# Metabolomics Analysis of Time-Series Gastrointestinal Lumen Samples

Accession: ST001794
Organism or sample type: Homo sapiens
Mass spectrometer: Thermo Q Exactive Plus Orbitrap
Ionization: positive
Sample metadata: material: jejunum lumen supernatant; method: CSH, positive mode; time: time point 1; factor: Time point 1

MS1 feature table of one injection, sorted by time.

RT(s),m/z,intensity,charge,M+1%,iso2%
154,196.2220,8.7e4,-,-,-
155,196.1217,8.4e4,-,-,-
156,404.2964,2.2e5,1,32,-
156,282.2803,1.5e5,-,-,-
156,214.0645,7.5e4,-,-,-
156,449.3544,7.3e4,-,-,-
157,159.0272,8.8e4,-,-,-
157,354.3378,1.7e5,-,-,-
157,399.3961,1.3e5,-,-,-
157,294.9401,8.4e4,-,-,-
157,158.0198,8.3e4,-,-,-
157,304.2622,7.3e4,-,-,-
157,376.3199,1.1e5,-,-,-
157,140.0687,9.1e4,-,-,-
158,214.0611,9.9e4,-,-,-
158,455.3471,7.8e4,-,-,-
159,196.1565,8.4e4,-,-,-
159,214.0307,4.1e5,-,-,-
159,439.3159,1.6e5,-,-,-
159,144.1389,7.2e4,-,-,-
160,214.1095,2.3e5,-,-,-
160,196.1810,1.7e5,-,-,-
160,198.1968,1.3e5,-,-,-
160,260.1521,8.0e4,-,-,-
160,304.8956,8.5e4,-,-,-
161,198.1781,1.9e5,-,-,-
161,760.5813,1.3e5,1,24,-
161,695.3947,4.9e5,1,51,18
161,702.4967,4.1e5,1,47,-
162,353.2675,2.3e5,1,12,-
162,716.5545,1.7e5,1,35,-
162,196.1187,9.4e4,-,-,-
162,159.0271,9.9e4,-,-,-
162,460.8698,8.2e4,-,-,-
163,672.5288,2.9e5,1,40,-
164,158.0351,9.9e4,-,-,-
164,628.5021,3.3e5,1,36,-
164,198.1779,2.4e5,-,-,-
164,379.2834,1.4e5,-,-,-
164,478.3394,8.0e4,-,-,-
165,214.1456,3.9e5,-,-,-
166,584.4755,4.5e5,1,34,-
166,400.3802,1.8e5,-,-,-
166,142.1596,8.6e4,-,-,-
167,540.4489,4.6e5,1,44,-
167,214.1512,2.5e5,-,-,-
167,346.8821,1.7e5,-,-,-
167,196.1218,8.6e4,-,-,-
168,435.2524,1.4e5,-,-,-
168,164.9307,1.3e5,-,-,-
168,457.3304,1.0e5,-,-,-
168,198.1360,7.4e4,-,-,-
168,496.4225,4.8e5,1,33,-
168,302.1417,8.9e4,-,-,-
168,414.3228,2.9e5,1,25,-
168,418.3121,2.1e5,1,40,-
168,442.3544,1.2e5,-,-,-
169,452.3962,5.0e5,1,24,-
169,214.0575,7.7e4,-,-,-
169,198.1774,2.6e5,-,-,-
169,214.0646,1.4e5,-,-,-
169,183.1945,9.1e4,-,-,-
170,214.1453,4.1e5,-,-,-
170,408.3701,3.3e5,1,25,-
170,159.0271,1.1e5,-,-,-
171,138.1282,1.5e5,-,-,-
171,414.8699,1.2e5,-,-,-
171,364.3433,1.2e5,-,-,-
172,395.2570,1.5e5,-,-,-
172,493.3267,1.4e5,-,-,-
172,516.4025,1.2e5,-,-,-
172,471.3445,9.7e4,-,-,-
172,196.2204,9.1e4,-,-,-
172,198.2369,7.6e4,-,-,-
173,215.1058,9.1e4,-,-,-
173,237.0772,9.4e4,-,-,-
173,219.1961,7.5e4,-,-,-
174,398.8990,1.1e5,-,-,-
174,456.8580,7.4e4,-,-,-
174,210.1860,7.9e4,-,-,-
174,158.0197,7.8e4,-,-,-
175,459.4175,4.9e5,1,33,-
175,208.1706,4.1e5,-,-,-
175,211.1704,3.4e5,-,-,-
175,173.1332,3.3e5,-,-,-
175,175.1488,3.1e5,-,-,-
175,188.0552,2.6e5,-,-,-
175,191.1437,2.5e5,-,-,-
175,417.3701,2.5e5,-,-,-
175,362.3043,1.4e5,-,-,-
175,445.4017,1.3e5,-,-,-
175,368.3171,1.3e5,-,-,-
175,524.8457,1.0e5,-,-,-
175,170.1545,9.3e4,-,-,-
175,159.0272,9.3e4,-,-,-
175,140.9979,8.3e4,-,-,-
175,444.3813,4.3e5,1,21,-
175,193.1595,3.9e5,1,17,-
175,227.2125,3.8e5,-,-,-
175,236.1629,3.2e5,-,-,-
175,356.9107,2.6e5,-,-,-
175,266.1736,2.3e5,-,-,-
175,266.1530,2.1e5,-,-,-
175,163.1487,1.5e5,-,-,-
175,225.2101,1.3e5,-,-,-
175,214.1128,1.2e5,-,-,-
175,286.2388,8.8e4,-,-,-
175,218.0852,8.5e4,-,-,-
176,554.1782,2.5e5,1,50,32
176,371.1029,1.2e5,-,-,-
176,582.2098,8.9e4,-,-,-
176,302.3066,1.0e5,-,-,-
176,173.0792,8.8e4,-,-,-
176,214.0587,7.6e4,-,-,-
177,183.1945,7.4e4,-,-,-
177,220.1687,7.3e4,-,-,-
177,142.0043,2.9e5,-,-,-
177,218.1523,9.0e4,-,-,-
179,383.2573,1.3e5,-,-,-
179,218.9207,1.1e5,-,-,-
179,462.3547,1.0e5,-,-,-
179,211.1944,8.2e4,-,-,-
179,142.0043,2.9e5,-,-,-
179,456.3488,1.6e5,-,-,-
179,580.3666,1.5e5,1,39,-
179,284.9114,7.3e4,-,-,-
179,440.3421,1.2e5,-,-,-
179,466.8868,1.2e5,-,-,-
179,534.8745,7.6e4,-,-,-
180,721.4316,2.0e5,-,-,-
180,256.2282,1.5e5,-,-,-
180,220.0518,1.3e5,-,-,-
180,352.8990,1.3e5,-,-,-
180,420.8865,1.2e5,-,-,-
180,737.4056,1.1e5,-,-,-
180,214.0351,4.6e5,-,-,-
180,602.4653,2.6e5,-,-,-
180,716.4754,1.1e5,1,32,-
180,818.6231,9.3e4,-,-,-
181,588.4493,3.5e5,1,43,-
181,539.3006,1.5e5,-,-,-
181,381.3001,1.1e5,-,-,-
181,574.4340,1.0e5,-,-,-
181,210.0592,9.7e4,-,-,-
181,214.1176,9.7e4,-,-,-
181,217.1058,8.6e4,-,-,-
181,774.5958,1.2e5,-,-,-
181,294.9401,1.2e5,-,-,-
181,429.2418,9.1e4,-,-,-
181,439.3225,8.6e4,-,-,-
181,239.2255,7.9e4,-,-,-
181,214.0611,7.8e4,-,-,-
181,258.1507,7.5e4,-,-,-
182,214.1451,4.6e5,-,-,-
182,430.9152,2.1e5,-,-,-
182,424.8982,1.4e5,-,-,-
182,424.2839,3.4e5,-,-,-
182,444.3816,2.8e5,-,-,-
182,730.5698,2.0e5,1,48,-
182,236.1628,1.8e5,-,-,-
182,196.1215,1.0e5,-,-,-
182,334.3108,8.8e4,-,-,-
182,146.9809,8.7e4,-,-,-
183,193.1595,4.3e5,1,20,-
183,417.3703,3.7e5,-,-,-
183,211.1703,3.7e5,-,-,-
183,686.5438,3.7e5,1,43,-
183,209.1546,3.4e5,-,-,-
183,191.1436,2.5e5,-,-,-
183,173.1332,2.5e5,-,-,-
183,227.2125,2.3e5,-,-,-
183,181.1594,2.3e5,-,-,-
183,221.1756,2.0e5,-,-,-
183,220.1681,1.3e5,-,-,-
183,213.2285,1.3e5,-,-,-
183,214.9576,1.2e5,-,-,-
183,302.1416,1.2e5,-,-,-
183,275.2786,9.2e4,-,-,-
183,198.1353,8.8e4,-,-,-
183,266.1736,4.0e5,-,-,-
183,175.1488,3.5e5,-,-,-
183,565.2292,3.1e5,-,-,-
183,350.2553,3.0e5,1,13,-
183,163.1486,2.5e5,-,-,-
183,208.1706,2.3e5,-,-,-
183,241.1744,1.8e5,-,-,-
184,497.2415,5.1e5,1,29,-
184,642.5172,4.5e5,1,35,-
184,429.2539,3.6e5,-,-,-
184,784.6874,3.0e5,1,54,-
184,1085.8408,2.8e5,1,55,-
184,320.2573,2.5e5,-,-,-
184,798.7020,2.3e5,1,56,-
184,507.3335,2.1e5,-,-,-
184,336.2521,1.8e5,-,-,-
184,271.2644,1.7e5,-,-,-
184,308.2083,1.3e5,-,-,-
184,519.2234,1.1e5,-,-,-
184,246.2440,9.7e4,-,-,-
184,445.2262,9.7e4,-,-,-
